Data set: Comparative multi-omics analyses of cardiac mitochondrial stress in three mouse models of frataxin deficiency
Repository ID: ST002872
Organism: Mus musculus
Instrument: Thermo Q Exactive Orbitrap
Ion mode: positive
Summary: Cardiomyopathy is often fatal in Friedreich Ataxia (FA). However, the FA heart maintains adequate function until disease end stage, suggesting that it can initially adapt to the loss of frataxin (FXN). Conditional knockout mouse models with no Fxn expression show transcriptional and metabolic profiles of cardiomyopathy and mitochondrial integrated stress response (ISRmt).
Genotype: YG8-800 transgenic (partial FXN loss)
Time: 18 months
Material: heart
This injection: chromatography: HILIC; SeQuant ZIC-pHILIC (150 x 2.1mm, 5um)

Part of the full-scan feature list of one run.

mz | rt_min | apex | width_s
330.072 | 11.45 | 7.3e6 | 14
156.077 | 11.45 | 2.0e6 | 23
346.046 | 11.45 | 7.3e5 | 14
247.093 | 11.47 | 1.5e6 | 34
148.054 | 11.49 | 1.9e6 | 7
148.051 | 11.49 | 6.1e5 | 11
83.060 | 11.51 | 3.1e6 | 6
81.045 | 11.51 | 1.0e6 | 12
148.060 | 11.53 | 3.1e8 | 11
130.050 | 11.53 | 4.1e7 | 11
102.055 | 11.53 | 4.8e6 | 11
171.076 | 11.53 | 3.8e6 | 11
131.053 | 11.53 | 2.2e6 | 4
133.080 | 11.53 | 8.5e5 | 5
162.112 | 11.53 | 8.2e5 | 5
194.084 | 11.53 | 7.4e5 | 19
114.066 | 11.55 | 1.9e6 | 16
149.057 | 11.55 | 1.2e6 | 11
295.113 | 11.55 | 9.5e5 | 10
212.095 | 11.57 | 2.4e7 | 14
84.044 | 11.57 | 3.4e6 | 7
148.066 | 11.57 | 2.2e6 | 11
192.024 | 11.57 | 1.3e6 | 12
170.042 | 11.57 | 6.0e5 | 12
83.060 | 11.59 | 2.8e6 | 9
171.112 | 11.59 | 1.3e6 | 84
234.077 | 11.59 | 1.2e6 | 34
114.091 | 11.59 | 1.0e6 | 70
206.152 | 11.59 | 7.5e5 | 5
293.084 | 11.59 | 6.5e5 | 10
148.070 | 11.59 | 5.5e5 | 8
198.043 | 11.61 | 5.3e5 | 11
232.140 | 11.65 | 4.8e5 | 14
231.097 | 11.67 | 2.0e6 | 13
162.076 | 11.67 | 1.0e6 | 10
83.060 | 11.71 | 2.1e6 | 6
489.114 | 11.71 | 9.2e5 | 11
768.122 | 11.71 | 4.3e5 | 16
162.112 | 11.74 | 6.8e5 | 5
134.045 | 11.78 | 4.4e6 | 10
178.008 | 11.78 | 5.4e5 | 10
132.077 | 11.82 | 2.1e7 | 11
147.076 | 11.82 | 5.2e6 | 15
126.022 | 11.82 | 1.4e6 | 10
118.086 | 11.86 | 2.3e6 | 34
114.066 | 11.86 | 1.6e6 | 39
125.071 | 11.86 | 4.1e5 | 405
233.149 | 11.91 | 1.4e6 | 10
249.063 | 11.93 | 4.9e5 | 19
83.060 | 11.95 | 1.8e6 | 10
219.134 | 11.95 | 4.8e5 | 10
171.113 | 11.99 | 1.1e6 | 10
126.022 | 12.01 | 1.4e6 | 5
162.112 | 12.03 | 6.3e5 | 5
142.026 | 12.06 | 3.5e6 | 6
310.113 | 12.06 | 1.9e6 | 10
140.011 | 12.06 | 1.1e6 | 5
292.102 | 12.06 | 4.9e5 | 10
171.113 | 12.08 | 1.2e6 | 122
202.071 | 12.08 | 7.2e5 | 9
384.115 | 12.08 | 4.1e5 | 9
242.078 | 12.10 | 4.7e5 | 9
195.003 | 12.12 | 1.9e6 | 11
140.011 | 12.12 | 1.5e6 | 8
345.034 | 12.12 | 1.5e6 | 9
98.984 | 12.12 | 1.0e6 | 11
314.039 | 12.12 | 7.3e5 | 10
367.016 | 12.12 | 4.9e5 | 10
173.021 | 12.14 | 1.0e7 | 11
190.047 | 12.14 | 7.4e5 | 11
220.081 | 12.16 | 9.1e5 | 11
130.050 | 12.18 | 1.2e6 | 16
560.078 | 12.18 | 9.1e5 | 11
212.043 | 12.33 | 8.2e6 | 10
194.084 | 12.33 | 5.9e5 | 44
325.043 | 12.35 | 8.3e5 | 11
132.077 | 12.37 | 5.2e7 | 5
83.060 | 12.37 | 3.1e6 | 39
305.047 | 12.37 | 1.1e6 | 11
162.112 | 12.37 | 8.2e5 | 5
639.072 | 12.37 | 4.7e5 | 9
204.123 | 12.37 | 4.5e5 | 5
428.036 | 12.41 | 3.0e7 | 14
212.095 | 12.41 | 1.6e7 | 45
855.065 | 12.45 | 1.1e6 | 12
245.042 | 12.45 | 5.4e5 | 11
241.048 | 12.45 | 5.4e5 | 10
126.022 | 12.47 | 7.1e5 | 5
175.144 | 12.51 | 1.6e6 | 12
171.149 | 12.51 | 9.0e5 | 9
450.018 | 12.54 | 9.3e5 | 25
447.067 | 12.54 | 8.2e5 | 10
608.088 | 12.54 | 6.1e5 | 12
205.118 | 12.54 | 5.6e5 | 9
112.087 | 12.58 | 9.7e5 | 15
171.149 | 12.58 | 9.3e5 | 6
247.093 | 12.64 | 4.2e6 | 20
83.060 | 12.66 | 2.8e6 | 23
349.054 | 12.66 | 1.0e6 | 10
204.086 | 12.66 | 1.0e6 | 7
